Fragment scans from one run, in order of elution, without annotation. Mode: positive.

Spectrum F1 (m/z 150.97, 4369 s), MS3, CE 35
strong (>30%): 132.026
medium (5-30%): 106.916 123.047

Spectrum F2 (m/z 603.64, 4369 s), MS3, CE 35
strong (>30%): 247.140 265.291
medium (5-30%): 187.222 208.940 303.457 321.488 339.257 511.354 529.544 547.611 567.787
weak (<5%): 305.565 539.505

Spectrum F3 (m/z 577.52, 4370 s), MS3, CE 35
strong (>30%): 239.105 247.328 265.300
medium (5-30%): 176.897 186.850 237.349 314.417 321.518 357.569 399.588 503.555
weak (<5%): 204.770

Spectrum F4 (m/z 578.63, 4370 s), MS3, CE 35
strong (>30%): 239.294 265.177 266.274 321.454
medium (5-30%): 180.959 238.482 240.412 247.332 268.271 295.707 298.185 329.439 339.299 503.657 504.866 547.844

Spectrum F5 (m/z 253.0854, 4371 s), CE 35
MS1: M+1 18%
strong (>30%): 150.968
medium (5-30%): 128.863 151.999 196.946 225.139 238.150 239.214
weak (<5%): 167.115 179.107 226.235

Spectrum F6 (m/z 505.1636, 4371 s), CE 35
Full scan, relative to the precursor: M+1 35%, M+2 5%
strong (>30%): 253.167
medium (5-30%): 486.441
weak (<5%): 369.254 388.050 415.790 474.023 484.194 497.111

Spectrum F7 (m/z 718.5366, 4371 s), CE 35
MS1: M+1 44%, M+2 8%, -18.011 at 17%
strong (>30%): 577.506 578.546

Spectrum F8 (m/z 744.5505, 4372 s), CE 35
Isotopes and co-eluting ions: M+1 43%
strong (>30%): 604.637
medium (5-30%): 603.753
weak (<5%): 657.529

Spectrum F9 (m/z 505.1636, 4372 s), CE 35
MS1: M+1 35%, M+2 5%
strong (>30%): 253.154 254.194 488.244
medium (5-30%): 195.037 268.873 288.358 296.695 313.140 317.095 339.128 340.344 363.205 365.361 380.302 388.410 390.273 421.104 424.359 442.204 456.651 460.403 465.303 471.077 487.101 489.287 496.731
weak (<5%): 231.165 245.184 271.054 356.154 371.044 373.124 385.219 430.090 439.101 445.489

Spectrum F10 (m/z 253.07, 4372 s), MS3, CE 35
strong (>30%): 151.119
medium (5-30%): 103.113 129.001 132.750 183.093 237.994
weak (<5%): 178.981 181.936 200.874 211.081 235.293 251.208

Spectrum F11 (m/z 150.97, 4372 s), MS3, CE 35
strong (>30%): 122.989 133.099
medium (5-30%): 106.773

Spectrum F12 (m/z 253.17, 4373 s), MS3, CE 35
strong (>30%): 150.955
medium (5-30%): 129.020 164.976 179.022 184.935 197.806

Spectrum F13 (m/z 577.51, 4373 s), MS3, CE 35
strong (>30%): 239.184 265.215 321.270 430.544 503.630
medium (5-30%): 223.114 257.373 433.517

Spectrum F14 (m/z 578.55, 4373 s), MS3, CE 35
strong (>30%): 265.261
medium (5-30%): 165.325 239.203 245.125 247.430 248.553 266.242 297.288 503.381 521.723 522.804
weak (<5%): 286.220 313.141 320.882

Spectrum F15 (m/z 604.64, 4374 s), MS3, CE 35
strong (>30%): 265.425 266.185
medium (5-30%): 231.592 248.307 321.433 322.335 339.644 340.638 403.755
weak (<5%): 203.045 512.562

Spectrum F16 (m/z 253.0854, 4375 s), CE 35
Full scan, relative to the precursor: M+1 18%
strong (>30%): 150.999
medium (5-30%): 129.033 152.080 167.020 179.078 225.096 238.116 239.172
weak (<5%): 185.011 197.071 226.176

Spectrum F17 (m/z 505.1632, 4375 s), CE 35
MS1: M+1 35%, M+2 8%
strong (>30%): 253.120
weak (<5%): 487.498

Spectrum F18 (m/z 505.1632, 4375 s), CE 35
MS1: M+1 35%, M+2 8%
strong (>30%): 253.144 254.183 487.530 497.107
medium (5-30%): 209.163 215.113 261.321 262.026 266.128 323.348 333.350 338.270 345.157 350.354 355.319 361.142 365.414 366.339 372.841 385.932 387.186 403.352 406.417 409.171 409.954 460.273 462.048 471.135 488.168 489.110
weak (<5%): 309.115 370.927 424.964 434.482 445.114 456.850

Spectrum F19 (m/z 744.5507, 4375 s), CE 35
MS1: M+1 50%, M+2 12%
strong (>30%): 604.656
medium (5-30%): 603.677

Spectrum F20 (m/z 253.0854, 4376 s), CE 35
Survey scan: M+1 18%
strong (>30%): 151.018 152.040 238.976
medium (5-30%): 128.980 130.016 153.087 168.020 179.917 186.052 198.042 226.274 240.118
weak (<5%): 109.090 154.047 166.084 169.012 170.092 182.995 208.204 212.102 237.271

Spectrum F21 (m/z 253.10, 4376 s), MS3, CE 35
strong (>30%): 151.048 168.092 238.178
medium (5-30%): 129.160 167.393 168.997 185.332 197.157 224.957

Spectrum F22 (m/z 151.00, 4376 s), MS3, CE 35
strong (>30%): 68.962 83.163 123.058

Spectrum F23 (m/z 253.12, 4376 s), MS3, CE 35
strong (>30%): 129.100 151.114 238.247
medium (5-30%): 183.766

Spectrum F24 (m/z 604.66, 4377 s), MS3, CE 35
strong (>30%): 252.006 265.424 266.299
medium (5-30%): 216.196 247.132 262.254 303.349 339.460 340.411 512.478 530.732

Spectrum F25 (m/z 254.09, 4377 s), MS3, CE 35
strong (>30%): 150.944 152.125 239.163
medium (5-30%): 128.815 143.990 154.164 179.837 225.924
weak (<5%): 123.974 166.878 168.155 196.914 198.135 211.078 213.138

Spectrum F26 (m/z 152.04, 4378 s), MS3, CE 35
strong (>30%): 107.122

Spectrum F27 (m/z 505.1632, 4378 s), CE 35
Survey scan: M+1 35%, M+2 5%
strong (>30%): 253.189 254.120 468.822
medium (5-30%): 230.244 333.365 364.192 380.925 398.107 444.521 483.293 488.677
weak (<5%): 250.943 255.141 335.056 392.200 419.019 443.453 476.240

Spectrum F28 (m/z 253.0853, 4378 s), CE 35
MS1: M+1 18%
strong (>30%): 151.006 152.026 239.172
medium (5-30%): 128.979 130.009 152.965 224.928 226.191 240.204
weak (<5%): 155.039 169.957 179.194 181.106 183.150 184.016 196.006 197.221 197.885 236.136 237.166 238.144

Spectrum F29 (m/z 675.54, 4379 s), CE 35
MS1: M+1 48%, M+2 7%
strong (>30%): 391.954 649.129 657.439 666.889
medium (5-30%): 313.016 366.191 384.970 418.299 423.840 480.302 540.545 548.707 549.446 587.433 598.442 615.166 650.153 653.858
weak (<5%): 386.724 422.086 481.480 541.285 566.410 630.745

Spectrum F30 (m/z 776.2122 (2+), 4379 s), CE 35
strong (>30%): 301.804 493.297 558.695 758.460 1048.684 1499.869
medium (5-30%): 325.020 355.188 378.792 388.309 433.231 435.283 454.453 470.522 506.269 515.637 519.463 522.947 523.733 524.594 576.201 588.653 591.743 617.684 644.998 730.290 731.116 738.601 740.144 759.728 767.705 773.466 785.763 852.787 892.803 1299.692

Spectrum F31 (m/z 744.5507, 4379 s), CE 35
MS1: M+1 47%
strong (>30%): 604.567
medium (5-30%): 603.493
weak (<5%): 732.209

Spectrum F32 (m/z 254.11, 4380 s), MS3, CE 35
strong (>30%): 150.994 152.039
medium (5-30%): 105.076 118.866 129.032 180.161 198.026 226.069 233.896 239.195
weak (<5%): 95.970 130.058 134.141 169.087 169.763 186.137 212.154

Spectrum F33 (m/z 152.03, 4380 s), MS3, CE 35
strong (>30%): 94.916 134.118
medium (5-30%): 123.873

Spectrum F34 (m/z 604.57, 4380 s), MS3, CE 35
strong (>30%): 248.108 265.403
medium (5-30%): 190.864 198.893 247.392 249.286 266.323 294.055 324.312 337.532 482.033 530.814
weak (<5%): 323.534 501.456

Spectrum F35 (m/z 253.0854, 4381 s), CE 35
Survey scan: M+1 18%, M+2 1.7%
strong (>30%): 150.984 151.924 239.051
medium (5-30%): 128.987 130.140 152.975 168.121 198.069 226.095 227.147 240.207
weak (<5%): 131.113 167.125 170.090 178.953 181.894 184.967 186.084 195.076 197.245 207.961 236.138

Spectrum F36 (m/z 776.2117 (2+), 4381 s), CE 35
strong (>30%): 732.517 757.958 758.863
medium (5-30%): 233.965 341.225 390.399 477.437 492.294 506.523 507.140 522.948 524.089 524.921 578.062 580.203 644.914 650.146 654.817 676.014 696.980 712.407 713.036 730.169 740.391 945.647 958.649 960.542 993.457
weak (<5%): 247.271 402.514 463.011 566.088 611.552 664.599 717.729 759.630

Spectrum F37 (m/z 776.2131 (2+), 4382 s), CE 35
strong (>30%): 523.033 524.253 569.665 622.288 631.595 632.748 641.938 669.929 703.910 716.751 740.459 745.334 747.991 757.567 781.809 1307.784
medium (5-30%): 368.149 407.013 415.144 443.899 489.924 491.538 611.277 645.298 732.069 733.759 836.301 1365.114

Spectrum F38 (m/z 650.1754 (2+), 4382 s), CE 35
strong (>30%): 524.159
weak (<5%): 398.118

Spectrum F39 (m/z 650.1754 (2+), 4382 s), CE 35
strong (>30%): 524.241

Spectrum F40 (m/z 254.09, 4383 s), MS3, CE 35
strong (>30%): 151.033 152.075 226.167 239.210
medium (5-30%): 128.992 129.854 198.318
weak (<5%): 119.745 144.910 156.168 166.151 167.138 183.090 183.888 186.027 212.071 236.021

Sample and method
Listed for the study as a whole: food metagenome, blank sample
Mass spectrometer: LTQ-FT (Thermo Fisher Scientific)
Sample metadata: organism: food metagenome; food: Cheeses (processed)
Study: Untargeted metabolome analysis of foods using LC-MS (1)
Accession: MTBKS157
